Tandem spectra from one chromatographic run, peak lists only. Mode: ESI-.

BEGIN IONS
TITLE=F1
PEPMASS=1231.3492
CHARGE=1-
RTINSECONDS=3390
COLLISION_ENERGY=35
1215.2870 43
1214.2034 47
1212.9146 39
1130.2407 49
1101.3007 37
1089.5156 68
1068.2035 100
986.7416 62
537.4233 45
444.2236 33
END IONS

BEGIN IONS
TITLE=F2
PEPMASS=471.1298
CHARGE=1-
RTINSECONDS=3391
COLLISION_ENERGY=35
427.2393 43
350.2248 7
349.2163 5
326.1868 3
325.1495 8
307.1411 100
163.0199 19
145.1296 6
END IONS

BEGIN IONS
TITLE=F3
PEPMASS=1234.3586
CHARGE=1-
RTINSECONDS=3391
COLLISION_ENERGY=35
1189.2609 36
1172.3729 24
1132.3630 39
1088.0426 100
1071.2090 49
944.6547 70
925.8066 33
680.4459 28
619.7797 33
616.0969 22
END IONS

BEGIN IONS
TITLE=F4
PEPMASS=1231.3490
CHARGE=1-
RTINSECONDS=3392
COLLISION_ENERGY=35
1215.6062 100
1214.1438 76
1172.0376 49
1131.1948 83
1089.3423 79
1088.1410 88
1069.3528 42
1057.7720 75
638.9604 46
513.9144 57
END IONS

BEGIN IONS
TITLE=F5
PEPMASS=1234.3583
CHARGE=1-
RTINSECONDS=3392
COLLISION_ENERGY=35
1078.5552 39
1066.9890 22
1058.6028 48
943.0568 15
840.9824 25
782.1929 100
779.8972 19
766.1508 30
617.2304 74
572.8793 40
END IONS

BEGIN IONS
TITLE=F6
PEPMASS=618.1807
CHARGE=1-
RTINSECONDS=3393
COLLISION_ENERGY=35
556.1992 29
516.2331 28
474.1664 93
473.2180 30
472.2187 100
471.4268 81
470.2822 29
454.2348 22
430.3086 36
428.1619 29
END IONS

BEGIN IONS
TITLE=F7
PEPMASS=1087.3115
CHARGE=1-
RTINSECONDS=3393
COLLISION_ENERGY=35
925.4949 100
899.0621 9
731.5577 11
655.3883 11
595.3042 32
549.5714 16
532.9037 8
523.6798 24
455.4523 9
326.8922 16
END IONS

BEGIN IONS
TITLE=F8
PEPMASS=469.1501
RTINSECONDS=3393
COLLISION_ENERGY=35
427.2798 3
409.1510 10
407.1649 3
367.2182 17
349.1603 100
325.1812 72
305.0696 3
186.9963 9
163.0578 47
145.0757 64
END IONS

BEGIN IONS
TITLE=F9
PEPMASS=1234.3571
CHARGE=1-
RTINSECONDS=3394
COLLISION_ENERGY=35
1216.1190 34
1173.7133 50
1171.9301 37
1144.2834 80
1090.5004 42
965.8618 97
576.7877 100
END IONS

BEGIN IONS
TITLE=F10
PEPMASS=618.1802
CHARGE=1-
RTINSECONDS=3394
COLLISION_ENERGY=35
556.1248 26
516.1539 27
474.1601 84
473.2254 50
472.1318 100
471.3630 63
470.3084 31
454.1527 19
430.1530 33
428.2117 24
END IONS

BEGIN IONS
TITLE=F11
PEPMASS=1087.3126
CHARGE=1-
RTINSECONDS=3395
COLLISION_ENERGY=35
1027.4829 11
925.4266 100
923.3796 13
775.4249 10
753.6053 20
653.6531 27
613.2654 10
588.9912 13
549.6305 18
455.3827 30
END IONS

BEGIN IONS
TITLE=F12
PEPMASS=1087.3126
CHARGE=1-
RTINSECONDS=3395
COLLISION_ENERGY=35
926.5245 21
925.5029 100
924.8043 5
840.1184 9
775.5107 6
763.4736 7
569.7356 6
551.6174 6
505.0987 10
455.4858 6
END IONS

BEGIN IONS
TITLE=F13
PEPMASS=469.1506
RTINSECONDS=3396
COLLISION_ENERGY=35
409.2592 8
367.1482 17
349.1351 100
325.2599 69
305.1520 4
187.1376 11
163.0859 42
145.0989 53
END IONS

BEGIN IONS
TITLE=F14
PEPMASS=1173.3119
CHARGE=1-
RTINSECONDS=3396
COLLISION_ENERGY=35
1109.2294 72
965.3020 33
903.6598 100
853.6478 65
END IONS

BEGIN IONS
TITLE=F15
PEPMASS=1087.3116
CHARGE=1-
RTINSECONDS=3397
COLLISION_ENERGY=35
1025.1836 20
943.3063 20
925.2250 100
923.4843 13
617.2733 24
595.3569 13
549.1078 10
442.8861 13
309.1881 24
END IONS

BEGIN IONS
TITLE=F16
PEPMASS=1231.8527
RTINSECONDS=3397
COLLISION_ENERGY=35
1211.9066 92
1169.9741 44
1169.1055 71
1087.2784 65
1067.5288 100
923.3132 45
821.1711 67
778.9948 57
617.4137 44
469.0539 92
END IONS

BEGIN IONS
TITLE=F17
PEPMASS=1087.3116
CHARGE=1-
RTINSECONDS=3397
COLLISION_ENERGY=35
1044.5164 35
985.3052 83
926.0747 43
925.2948 91
924.1215 35
923.1683 64
757.2974 22
746.4010 35
618.1814 100
524.3517 99
END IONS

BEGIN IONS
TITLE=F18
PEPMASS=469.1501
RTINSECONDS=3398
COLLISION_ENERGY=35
427.1682 3
409.1544 9
367.1678 17
349.0944 100
325.1038 58
289.2189 3
187.0238 8
162.9933 40
144.9833 47
END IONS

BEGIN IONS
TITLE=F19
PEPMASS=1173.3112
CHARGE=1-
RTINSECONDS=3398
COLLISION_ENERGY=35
1065.0481 42
997.0300 100
823.8939 47
585.3607 23
449.4482 37
389.1146 51
END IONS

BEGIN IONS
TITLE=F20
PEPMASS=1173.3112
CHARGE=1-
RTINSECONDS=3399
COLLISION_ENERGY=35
1152.1261 100
1130.3728 94
987.3750 29
673.7556 53
END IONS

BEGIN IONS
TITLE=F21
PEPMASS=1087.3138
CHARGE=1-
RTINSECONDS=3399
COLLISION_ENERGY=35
985.9878 13
926.8202 16
925.5850 100
922.8702 35
731.8134 27
676.0157 16
617.9658 23
END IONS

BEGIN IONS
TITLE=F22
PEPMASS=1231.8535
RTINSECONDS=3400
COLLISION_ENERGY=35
1212.9922 24
1211.8807 100
1187.1978 13
1067.6244 34
1055.3252 22
1041.0645 15
1019.8807 9
END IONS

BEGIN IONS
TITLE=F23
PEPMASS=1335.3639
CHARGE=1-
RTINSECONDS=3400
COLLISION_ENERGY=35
1233.3252 100
END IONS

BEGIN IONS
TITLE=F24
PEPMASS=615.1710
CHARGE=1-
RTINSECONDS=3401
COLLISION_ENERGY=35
553.1296 18
513.1487 31
509.2189 20
471.1910 90
469.2139 100
451.1843 21
427.2679 40
425.2344 14
349.2061 8
307.2173 25
END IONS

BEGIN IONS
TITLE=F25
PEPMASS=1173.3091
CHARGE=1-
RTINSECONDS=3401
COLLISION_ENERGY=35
1128.6868 100
997.4937 21
996.3132 26
991.1898 54
END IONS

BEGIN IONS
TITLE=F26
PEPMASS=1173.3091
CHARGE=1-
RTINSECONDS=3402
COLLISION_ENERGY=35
1131.2856 63
1098.1115 100
568.3152 43
457.3248 43
END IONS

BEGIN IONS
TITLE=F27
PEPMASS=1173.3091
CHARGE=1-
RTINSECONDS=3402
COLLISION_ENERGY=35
1029.4135 100
901.5637 36
END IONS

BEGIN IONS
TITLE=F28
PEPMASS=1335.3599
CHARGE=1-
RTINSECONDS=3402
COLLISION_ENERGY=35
718.5820 100
END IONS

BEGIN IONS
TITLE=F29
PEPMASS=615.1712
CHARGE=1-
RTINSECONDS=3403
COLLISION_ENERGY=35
553.1942 22
513.0591 27
509.2537 16
471.0859 92
469.2017 100
451.1064 19
427.2111 40
425.1897 11
389.2980 8
307.0733 21
END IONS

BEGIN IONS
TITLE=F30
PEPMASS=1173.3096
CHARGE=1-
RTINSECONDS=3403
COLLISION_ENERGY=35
1153.8037 29
1114.0553 100
903.0730 17
493.3581 22
END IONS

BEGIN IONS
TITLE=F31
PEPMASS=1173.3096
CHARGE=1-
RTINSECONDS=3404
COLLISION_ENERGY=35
1157.4830 94
1139.6877 100
1077.7214 62
998.4672 23
END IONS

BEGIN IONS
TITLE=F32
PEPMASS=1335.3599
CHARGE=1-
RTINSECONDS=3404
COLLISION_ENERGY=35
1315.8579 37
1139.4763 100
1006.8669 22
END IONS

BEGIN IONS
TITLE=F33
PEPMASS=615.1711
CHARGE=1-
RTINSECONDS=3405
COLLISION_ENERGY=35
553.2077 20
513.1911 26
509.2318 18
471.1764 91
469.2419 100
451.1300 23
427.2819 46
425.1915 11
325.2017 11
307.2028 18
END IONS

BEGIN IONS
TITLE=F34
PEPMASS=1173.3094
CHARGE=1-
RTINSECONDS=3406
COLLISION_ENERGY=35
1131.2379 100
1101.7902 31
902.3307 43
617.0911 43
END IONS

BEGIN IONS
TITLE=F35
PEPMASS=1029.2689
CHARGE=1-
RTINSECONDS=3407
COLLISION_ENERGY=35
985.3241 100
876.8645 19
853.5510 7
END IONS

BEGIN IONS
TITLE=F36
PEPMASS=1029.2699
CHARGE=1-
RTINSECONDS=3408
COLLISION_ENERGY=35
985.1670 100
400.3061 14
END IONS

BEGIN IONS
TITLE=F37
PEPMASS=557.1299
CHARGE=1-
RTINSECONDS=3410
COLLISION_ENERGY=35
513.1439 100
471.2178 3
END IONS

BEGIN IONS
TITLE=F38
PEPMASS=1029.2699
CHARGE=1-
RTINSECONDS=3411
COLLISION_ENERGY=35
985.2800 100
658.4451 55
325.4326 31
END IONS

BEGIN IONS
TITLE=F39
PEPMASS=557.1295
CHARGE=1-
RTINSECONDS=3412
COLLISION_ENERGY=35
513.1713 100
471.1841 3
349.1214 3
END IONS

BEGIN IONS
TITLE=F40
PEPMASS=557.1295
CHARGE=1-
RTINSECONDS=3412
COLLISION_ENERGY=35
514.1463 3
513.1068 100
END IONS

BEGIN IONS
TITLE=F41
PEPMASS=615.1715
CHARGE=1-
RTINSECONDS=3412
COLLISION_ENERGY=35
554.1827 19
514.1523 27
510.2258 21
472.2142 92
471.1771 44
470.2388 100
469.2662 69
452.2166 19
428.3365 51
427.1877 32
END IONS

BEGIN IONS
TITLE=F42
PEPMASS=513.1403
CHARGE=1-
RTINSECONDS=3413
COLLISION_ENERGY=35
470.2429 46
469.2491 5
350.1251 100
349.1302 68
326.1677 6
325.1785 5
164.0848 26
163.0025 44
END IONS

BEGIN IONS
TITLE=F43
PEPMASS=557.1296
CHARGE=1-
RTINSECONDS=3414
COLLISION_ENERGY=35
513.0582 100
471.2556 3
END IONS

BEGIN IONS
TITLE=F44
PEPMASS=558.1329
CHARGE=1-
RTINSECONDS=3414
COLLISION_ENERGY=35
514.2064 5
513.0900 100
END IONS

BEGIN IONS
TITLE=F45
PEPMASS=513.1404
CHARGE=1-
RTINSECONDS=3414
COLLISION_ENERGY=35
469.1409 35
349.0896 100
325.0529 5
162.9379 44
END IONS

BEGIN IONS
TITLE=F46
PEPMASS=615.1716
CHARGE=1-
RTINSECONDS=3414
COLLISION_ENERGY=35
554.1658 21
514.1523 22
510.3523 23
472.2332 99
471.1594 42
470.1907 100
469.3195 49
452.1794 22
428.3116 61
427.3069 30
END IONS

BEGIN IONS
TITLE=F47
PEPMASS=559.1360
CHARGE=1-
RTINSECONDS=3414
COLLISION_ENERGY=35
515.2724 100
514.4592 12
513.1365 7
473.1733 3
END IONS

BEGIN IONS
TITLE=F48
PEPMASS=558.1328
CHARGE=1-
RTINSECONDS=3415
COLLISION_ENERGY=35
513.1061 100
END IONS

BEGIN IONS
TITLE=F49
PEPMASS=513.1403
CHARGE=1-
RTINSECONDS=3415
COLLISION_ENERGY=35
469.1971 39
349.0999 100
325.1330 6
162.9685 46
END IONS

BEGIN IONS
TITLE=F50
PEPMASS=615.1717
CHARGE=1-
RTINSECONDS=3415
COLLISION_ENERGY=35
554.2007 20
514.1485 26
510.2229 31
472.1200 88
471.1516 40
470.1660 100
469.1523 49
452.1701 17
428.1406 62
427.2429 29
END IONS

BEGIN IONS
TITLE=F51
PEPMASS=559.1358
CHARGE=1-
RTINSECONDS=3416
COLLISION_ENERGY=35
515.1647 100
514.3169 24
513.1232 7
END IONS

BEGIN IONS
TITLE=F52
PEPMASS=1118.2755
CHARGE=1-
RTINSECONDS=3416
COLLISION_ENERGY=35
1073.7961 100
END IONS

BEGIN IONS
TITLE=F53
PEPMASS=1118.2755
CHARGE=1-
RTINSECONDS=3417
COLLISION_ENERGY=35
974.5333 100
851.2273 13
END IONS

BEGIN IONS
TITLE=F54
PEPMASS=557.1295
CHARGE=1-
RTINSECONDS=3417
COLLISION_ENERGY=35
515.2446 100
514.3350 10
513.1395 4
473.1728 3
END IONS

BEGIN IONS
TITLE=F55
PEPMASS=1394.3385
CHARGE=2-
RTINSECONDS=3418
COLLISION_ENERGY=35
619.4084 100
END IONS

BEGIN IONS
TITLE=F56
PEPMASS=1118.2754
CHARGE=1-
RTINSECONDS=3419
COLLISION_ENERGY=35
1074.4890 100
END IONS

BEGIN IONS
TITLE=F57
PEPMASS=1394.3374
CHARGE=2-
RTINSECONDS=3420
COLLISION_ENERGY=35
762.4156 100
END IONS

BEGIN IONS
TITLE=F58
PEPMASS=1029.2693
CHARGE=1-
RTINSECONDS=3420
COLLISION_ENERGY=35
986.1831 100
END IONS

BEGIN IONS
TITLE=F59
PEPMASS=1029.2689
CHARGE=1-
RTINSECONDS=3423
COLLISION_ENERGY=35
986.4041 21
985.5164 45
730.3033 100
END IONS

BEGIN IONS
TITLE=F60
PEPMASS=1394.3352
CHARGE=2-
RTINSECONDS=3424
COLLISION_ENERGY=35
1373.6008 100
END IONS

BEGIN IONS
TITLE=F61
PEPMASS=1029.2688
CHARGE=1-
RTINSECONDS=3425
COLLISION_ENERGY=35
1012.2324 30
985.9968 88
817.3607 100
END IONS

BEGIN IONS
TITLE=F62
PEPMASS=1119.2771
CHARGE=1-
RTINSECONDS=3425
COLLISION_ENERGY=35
1101.4523 72
1075.0303 100
1003.7494 38
744.9748 31
593.2079 32
END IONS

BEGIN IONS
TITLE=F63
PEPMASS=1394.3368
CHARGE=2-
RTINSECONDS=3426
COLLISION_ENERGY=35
1375.7528 100
1374.5862 69
END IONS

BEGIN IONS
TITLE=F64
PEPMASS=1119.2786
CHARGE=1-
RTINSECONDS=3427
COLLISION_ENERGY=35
1101.9741 64
1101.1311 39
1030.8989 49
1001.5878 100
510.2613 40
END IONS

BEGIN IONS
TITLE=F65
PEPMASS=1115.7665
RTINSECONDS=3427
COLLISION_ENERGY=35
1097.5326 7
557.0137 100
471.2310 11
469.1893 9
END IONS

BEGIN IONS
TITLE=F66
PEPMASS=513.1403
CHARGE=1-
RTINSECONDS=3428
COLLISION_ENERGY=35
471.2635 48
470.4717 6
351.2101 100
350.1052 43
349.0728 28
327.2231 11
326.2233 7
165.0881 15
164.0504 25
162.9851 35
END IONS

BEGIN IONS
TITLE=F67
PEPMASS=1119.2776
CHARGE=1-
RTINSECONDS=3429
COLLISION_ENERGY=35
1101.2709 100
1100.5566 92
990.7256 70
681.3247 70
399.4368 40
END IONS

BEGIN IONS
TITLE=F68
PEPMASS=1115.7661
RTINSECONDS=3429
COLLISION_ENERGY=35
557.0397 100
513.2311 80
END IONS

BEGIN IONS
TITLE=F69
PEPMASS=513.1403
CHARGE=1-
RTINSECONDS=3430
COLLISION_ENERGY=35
471.2640 46
470.4859 18
469.1113 7
351.1655 100
350.1449 62
349.2185 45
327.2018 9
164.9855 12
164.0453 24
162.9949 49
END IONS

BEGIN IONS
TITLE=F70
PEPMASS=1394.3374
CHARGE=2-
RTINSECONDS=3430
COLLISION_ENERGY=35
1093.0740 100
END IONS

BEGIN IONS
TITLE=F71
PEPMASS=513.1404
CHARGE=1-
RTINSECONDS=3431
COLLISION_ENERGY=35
471.2469 58
470.2603 4
351.2130 100
350.1454 61
349.1473 35
327.2061 9
326.1082 6
165.1210 15
164.0563 26
163.0042 44
END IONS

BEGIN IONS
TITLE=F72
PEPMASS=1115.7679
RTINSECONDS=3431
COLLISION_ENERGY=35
556.9647 39
513.2717 100
471.4462 36
455.2881 36
END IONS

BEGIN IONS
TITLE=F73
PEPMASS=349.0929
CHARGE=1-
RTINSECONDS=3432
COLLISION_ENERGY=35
307.1746 8
289.1939 5
187.0005 4
163.0076 45
161.0873 4
144.9598 100
121.0775 3
119.0259 33
117.0046 6
END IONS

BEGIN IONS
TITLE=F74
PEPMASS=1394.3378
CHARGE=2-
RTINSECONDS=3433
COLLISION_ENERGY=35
1360.4268 100
END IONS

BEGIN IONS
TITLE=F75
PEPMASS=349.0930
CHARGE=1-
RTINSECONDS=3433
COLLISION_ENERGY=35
307.1627 4
289.0695 4
229.0322 3
187.0246 5
163.0205 42
144.9747 100
121.0018 5
118.9574 40
116.9595 7
END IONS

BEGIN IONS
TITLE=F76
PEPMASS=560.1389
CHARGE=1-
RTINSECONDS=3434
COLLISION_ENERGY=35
516.1708 87
515.1320 100
514.3334 19
513.3292 8
473.1525 4
END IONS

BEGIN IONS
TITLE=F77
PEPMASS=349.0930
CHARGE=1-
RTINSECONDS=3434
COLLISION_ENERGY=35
307.0648 4
187.0322 5
163.0767 45
145.0216 100
120.9421 5
119.0408 39
116.9985 8
END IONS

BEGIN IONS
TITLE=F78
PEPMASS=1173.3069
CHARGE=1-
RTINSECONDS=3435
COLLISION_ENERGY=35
1129.1799 39
1126.9236 22
1085.3269 100
839.5269 25
734.8506 21
733.6755 42
732.9997 37
524.9031 23
END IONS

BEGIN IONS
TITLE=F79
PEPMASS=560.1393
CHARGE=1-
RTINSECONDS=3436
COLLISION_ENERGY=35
516.1105 94
515.1249 100
514.3215 25
513.2050 5
END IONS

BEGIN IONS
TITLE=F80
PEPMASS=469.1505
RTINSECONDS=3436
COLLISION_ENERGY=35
349.1715 100
187.0214 8
163.1199 39
144.9907 58
END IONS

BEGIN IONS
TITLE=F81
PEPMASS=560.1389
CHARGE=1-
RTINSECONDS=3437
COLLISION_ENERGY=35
516.2184 100
515.2780 42
514.2105 16
474.2758 4
END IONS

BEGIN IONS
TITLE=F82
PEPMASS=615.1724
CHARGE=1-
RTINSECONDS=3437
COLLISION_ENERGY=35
553.1657 19
513.1644 23
509.1964 15
471.2276 89
469.2116 100
451.1724 16
427.2878 44
425.2795 14
349.1649 12
307.1939 17
END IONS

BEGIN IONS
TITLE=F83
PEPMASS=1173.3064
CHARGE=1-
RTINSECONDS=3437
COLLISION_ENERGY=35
1154.3035 3
1128.9993 100
1087.0780 16
1084.9561 17
1042.9099 33
920.5039 8
777.1135 5
615.0676 41
571.1096 15
526.9625 3
END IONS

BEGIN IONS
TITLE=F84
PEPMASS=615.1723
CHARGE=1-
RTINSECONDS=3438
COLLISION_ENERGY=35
553.1315 17
513.1575 20
509.3052 25
471.2096 90
469.1957 100
451.2159 24
427.2853 50
425.1575 12
325.2194 7
307.1879 14
END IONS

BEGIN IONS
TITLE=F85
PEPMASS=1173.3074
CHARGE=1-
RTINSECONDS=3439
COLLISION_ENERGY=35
1155.4866 16
1129.2026 100
1128.5074 16
1084.7872 35
1042.9697 23
834.3632 14
615.1288 29
571.1497 15
529.1049 16
527.1240 18
END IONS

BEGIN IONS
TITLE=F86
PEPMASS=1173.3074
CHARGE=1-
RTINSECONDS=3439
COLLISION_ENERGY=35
1156.2660 15
1130.5258 71
1129.8944 100
1087.5325 17
1086.2098 30
1059.5906 64
722.1654 51
693.8246 22
616.3016 20
529.2948 68
END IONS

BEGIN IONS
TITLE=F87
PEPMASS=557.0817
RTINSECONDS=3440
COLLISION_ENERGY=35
513.1346 100
471.1968 3
END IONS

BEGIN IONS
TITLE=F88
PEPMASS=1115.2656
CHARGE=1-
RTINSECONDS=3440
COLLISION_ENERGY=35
1096.5337 39
1071.1604 42
1043.5294 73
1027.4626 100
758.7988 41
679.6436 64
429.9775 60
END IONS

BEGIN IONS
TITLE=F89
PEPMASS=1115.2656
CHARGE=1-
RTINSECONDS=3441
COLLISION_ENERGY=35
1098.2670 19
1072.5590 27
1071.2817 38
1028.3092 17
918.6029 100
841.8418 34
795.6925 21
485.4723 12
455.2563 27
END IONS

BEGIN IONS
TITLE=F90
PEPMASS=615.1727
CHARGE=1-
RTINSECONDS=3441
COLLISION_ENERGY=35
553.1306 21
513.2169 27
509.2694 19
471.1111 94
469.2789 100
451.0878 24
427.2158 55
425.2675 12
349.1510 9
307.1825 19
END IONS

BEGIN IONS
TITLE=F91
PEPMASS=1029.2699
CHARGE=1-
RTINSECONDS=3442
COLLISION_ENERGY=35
984.9468 100
942.5739 92
853.4949 85
719.4135 96
673.4584 71
END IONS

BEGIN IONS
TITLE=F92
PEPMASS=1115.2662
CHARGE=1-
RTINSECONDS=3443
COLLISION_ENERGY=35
1028.6199 100
777.7269 24
683.6201 82
END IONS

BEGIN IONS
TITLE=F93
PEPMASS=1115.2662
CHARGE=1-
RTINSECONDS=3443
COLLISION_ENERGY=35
1097.2965 13
1072.1714 14
1071.4365 50
1056.6055 6
1028.3081 100
1027.6926 73
864.0913 6
722.4446 6
513.1969 5
392.3338 7
END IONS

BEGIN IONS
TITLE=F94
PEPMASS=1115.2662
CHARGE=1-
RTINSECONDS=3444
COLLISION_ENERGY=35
1072.9829 28
1029.0378 100
1027.1827 12
994.4028 20
926.3452 16
897.0753 16
722.2048 17
659.2437 14
631.1959 32
526.5554 27
END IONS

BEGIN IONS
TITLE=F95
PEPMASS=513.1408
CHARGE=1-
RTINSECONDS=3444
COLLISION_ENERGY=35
470.2001 57
469.2324 11
350.1541 100
349.1235 73
326.2432 7
325.0474 6
164.0655 24
162.9625 55
END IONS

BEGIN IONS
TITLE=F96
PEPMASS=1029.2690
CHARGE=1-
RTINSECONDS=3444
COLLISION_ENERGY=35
985.9810 75
985.0654 59
865.1523 24
824.7081 30
538.5363 22
514.1273 30
458.1966 53
293.2489 100
END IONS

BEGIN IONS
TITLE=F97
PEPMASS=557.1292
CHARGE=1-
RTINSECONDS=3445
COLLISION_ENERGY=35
513.1119 100
END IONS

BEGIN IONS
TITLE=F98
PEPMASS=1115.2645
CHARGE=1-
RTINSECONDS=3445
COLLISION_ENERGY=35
1027.0356 24
886.3364 100
846.5021 43
721.0138 30
566.6483 27
END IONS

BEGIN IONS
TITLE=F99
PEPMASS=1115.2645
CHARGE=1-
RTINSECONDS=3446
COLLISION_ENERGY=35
1097.2974 6
1072.1216 11
1071.1411 49
1030.0166 4
1029.3766 5
1028.2369 76
1027.1709 100
853.0120 4
556.7456 12
513.0403 5
END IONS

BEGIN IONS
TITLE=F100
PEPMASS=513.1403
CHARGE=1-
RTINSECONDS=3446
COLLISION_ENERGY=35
470.1500 35
469.1764 24
350.0942 66
349.1339 100
326.2302 3
325.2029 8
164.1195 14
163.0292 60
END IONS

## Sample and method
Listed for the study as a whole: Petroselinum crispum, blank sample
Acquired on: LTQ-FT (Thermo Fisher Scientific)
Sample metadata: tissue: shoot; treatment: greenhouse grown, 34S labeled; organism: Petroselinum crispum
Dataset: LC-MS analysis of parsley
